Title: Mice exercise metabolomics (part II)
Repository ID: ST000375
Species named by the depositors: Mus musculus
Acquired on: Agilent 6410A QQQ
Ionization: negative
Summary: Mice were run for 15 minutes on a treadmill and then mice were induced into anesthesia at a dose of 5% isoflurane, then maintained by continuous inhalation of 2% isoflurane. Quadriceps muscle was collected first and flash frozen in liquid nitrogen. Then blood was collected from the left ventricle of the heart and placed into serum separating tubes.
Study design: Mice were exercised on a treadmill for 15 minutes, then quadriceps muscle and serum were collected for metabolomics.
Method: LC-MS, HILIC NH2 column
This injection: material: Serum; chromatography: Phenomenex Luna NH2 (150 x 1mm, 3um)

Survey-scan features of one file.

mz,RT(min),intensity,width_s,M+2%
335.034,8.34,1.1e4,40,-
499.039,8.34,7.6e3,32,-
362.982,8.40,2.1e4,61,-
364.979,8.45,7.6e3,63,-
171.028,8.47,5.3e4,45,-
253.031,8.47,7.0e3,46,-
392.992,8.49,7.4e3,45,-
420.940,8.50,8.3e3,55,-
202.043,8.54,9.3e3,25,-
257.076,8.55,9.4e3,28,-
89.026,8.57,2.9e4,38,-
201.039,8.59,1.3e5,26,-
301.098,8.59,9.7e3,30,-
116.974,8.64,4.3e4,66,-
338.937,8.64,1.1e4,54,-
340.936,8.67,7.5e3,54,-
146.984,8.72,5.5e4,42,35
316.891,8.82,6.9e3,37,-
94.926,8.99,1.7e4,27,-
270.798,8.99,1.3e4,13,-
118.977,9.04,1.3e4,30,-
995.880,9.05,8.4e3,46,-
979.888,9.20,3.7e4,52,-
965.874,9.44,9.7e3,41,-
1026.121,9.47,7.0e3,75,-
154.066,9.52,1.7e4,46,-
970.170,9.57,9.2e3,74,-
910.224,9.57,7.0e3,73,-
1028.118,9.59,9.2e3,73,-
734.383,9.59,8.1e3,72,-
92.937,9.60,3.7e4,64,-
968.174,9.60,7.9e3,76,-
736.379,9.65,1.1e4,72,-
738.376,9.67,8.5e3,72,-
792.332,9.69,1.6e4,72,-
852.276,9.69,9.1e3,71,96
680.427,9.70,8.7e3,70,-
972.166,9.70,7.4e3,74,-
678.431,9.74,1.3e4,70,-
912.221,9.74,8.1e3,73,-
790.336,9.74,7.4e3,70,-
794.328,9.75,2.3e4,72,90
446.634,9.77,1.4e4,49,-
564.529,9.77,1.2e4,52,-
208.842,9.77,9.0e3,62,-
440.644,9.77,7.7e3,50,-
221.008,9.77,7.0e3,40,-
94.934,9.79,2.4e4,64,-
560.536,9.80,2.5e4,52,-
620.482,9.84,1.5e4,67,-
798.322,9.84,1.2e4,70,-
1030.114,9.84,8.4e3,74,-
504.583,9.85,1.8e4,51,-
386.687,9.85,1.0e4,49,-
506.580,9.85,8.9e3,49,-
498.595,9.85,6.9e3,67,-
150.890,9.89,1.6e4,58,-
676.434,9.90,1.1e4,70,-
270.787,9.92,4.3e4,53,-
326.741,9.92,2.0e4,49,-
618.486,9.92,1.5e4,68,-
616.490,9.92,8.3e3,67,-
330.734,9.92,6.9e3,48,-
562.534,9.94,2.2e4,67,-
500.591,9.94,1.9e4,65,-
384.691,9.94,1.0e4,47,-
272.784,9.95,1.5e4,51,-
266.793,9.97,4.2e4,52,-
444.637,9.97,2.3e4,48,-
622.479,9.97,9.0e3,66,-
210.839,9.99,1.2e4,56,-
442.640,10.00,1.9e4,48,-
324.744,10.00,1.0e4,50,-
558.540,10.02,1.8e4,66,-
328.737,10.02,1.5e4,48,-
268.790,10.04,6.8e4,53,-
152.887,10.04,1.7e4,57,-
502.586,10.05,2.4e4,51,-
957.848,10.09,9.2e3,42,-
94.942,10.14,2.2e4,13,-
326.750,10.14,1.9e4,13,-
272.793,10.14,1.5e4,14,-
210.848,10.14,1.1e4,13,-
384.699,10.14,9.7e3,13,-
208.851,10.14,9.4e3,13,-
506.588,10.14,8.7e3,13,-
502.595,10.15,2.1e4,13,-
564.537,10.15,1.2e4,13,-
152.896,10.19,1.7e4,13,-
150.899,10.20,1.6e4,13,-
92.945,10.22,3.3e4,13,-
330.743,10.25,7.1e3,13,-
955.850,10.27,2.8e4,41,-
444.645,10.27,2.1e4,13,-
324.753,10.29,9.6e3,13,-
440.652,10.29,7.1e3,13,-
258.997,10.34,1.4e4,6,44
89.026,10.37,3.0e4,15,-
157.012,10.37,1.8e4,5,-
171.029,10.39,5.2e4,26,-
966.003,10.39,1.1e4,30,-
335.035,10.39,7.5e3,28,-
301.098,10.40,8.9e3,10,-
128.037,10.44,4.0e4,14,-
116.974,10.44,2.5e4,32,-
185.995,10.44,8.2e3,13,-
240.050,10.45,1.3e4,13,-
210.040,10.45,1.0e4,14,-
118.971,10.47,1.0e4,28,-
362.984,10.55,1.0e4,32,-
417.039,10.55,8.1e3,33,-
444.987,10.59,7.5e3,30,-
255.236,10.69,7.4e3,208,-
981.019,10.72,8.3e3,27,-
455.016,10.77,8.5e3,23,-
305.026,10.80,4.7e4,76,-
223.022,10.80,2.7e4,24,-
980.019,10.82,3.6e4,26,-
59.016,10.85,5.5e4,94,-
373.014,10.85,1.3e4,65,-
387.030,10.87,4.7e4,41,-
575.004,10.87,1.2e4,6,-
537.021,10.89,7.0e3,58,-
980.036,10.92,3.8e4,6,-
966.020,10.92,9.5e3,6,-
955.991,10.92,9.4e3,6,-
455.022,10.94,8.9e3,6,-
223.023,10.97,2.7e4,65,-
141.019,10.99,2.8e5,91,-
551.036,10.99,1.5e4,32,-
291.011,11.00,9.6e3,52,-
127.004,11.02,3.2e4,93,-
410.991,11.02,2.0e4,86,-
455.017,11.02,8.3e3,33,-
263.016,11.02,8.0e3,86,-
980.020,11.05,3.6e4,8,-
427.022,11.05,1.5e4,77,-
955.977,11.05,9.0e3,8,-
656.998,11.07,9.4e3,8,-
966.004,11.07,8.7e3,8,-
492.993,11.12,1.4e4,54,-
574.996,11.12,1.4e4,47,-
207.072,11.15,1.1e4,68,-
657.005,11.15,8.6e3,13,-
345.019,11.17,2.3e4,85,-
509.025,11.17,8.9e3,56,-
981.031,11.17,8.3e3,8,-
955.987,11.17,8.2e3,6,-
175.046,11.22,2.4e4,59,-
955.972,11.24,8.7e3,119,-
532.990,11.29,7.3e3,16,-
181.012,11.32,9.2e3,89,-
396.975,11.37,8.0e3,90,-
532.984,11.37,7.0e3,42,-
135.032,11.44,1.1e4,31,-
328.987,11.47,2.0e4,117,-
450.982,11.52,7.1e3,86,-
131.084,11.60,1.1e4,49,-
227.103,11.74,1.1e4,30,-
213.087,11.79,1.0e4,40,-
145.100,11.89,2.1e4,41,-
368.979,11.89,8.1e3,108,-
286.977,11.92,8.6e3,95,-
246.984,11.94,2.0e4,128,-
181.016,12.00,7.5e3,5,-
195.053,12.04,1.5e4,24,-
172.960,12.09,8.0e3,38,-
181.013,12.09,7.8e3,78,-
204.974,12.10,8.0e3,118,-
151.029,12.15,2.0e4,17,-
270.946,12.30,7.2e3,76,-
557.460,12.37,1.9e4,22,-
966.001,12.54,1.4e4,241,-
176.987,12.62,1.3e4,184,-
577.484,12.64,7.6e3,41,-
559.475,12.67,9.3e3,24,-
573.456,12.74,1.5e4,18,-
575.470,12.74,1.5e4,20,-
189.006,12.77,3.1e4,11,-
595.496,12.79,4.7e4,16,12
335.053,12.79,3.1e4,8,-
357.035,12.79,1.9e4,7,-
124.019,12.79,1.5e4,11,-
271.010,12.79,1.5e4,8,-
400.997,12.79,1.0e4,7,-
167.025,12.80,3.2e5,11,-
228.998,12.80,7.6e3,12,-
379.016,12.80,7.0e3,7,-
593.481,13.04,3.9e4,23,-
146.049,13.07,7.0e4,11,1
168.030,13.07,4.3e4,13,2
208.024,13.07,9.3e3,12,-
128.038,13.07,9.3e3,13,-
250.034,13.07,8.9e3,13,-
313.986,13.07,7.3e3,8,-
273.996,13.09,1.2e4,13,-
379.960,13.09,8.3e3,14,-
359.048,13.09,7.2e3,9,-
591.466,13.10,1.9e4,12,-
539.435,13.12,1.9e4,9,12
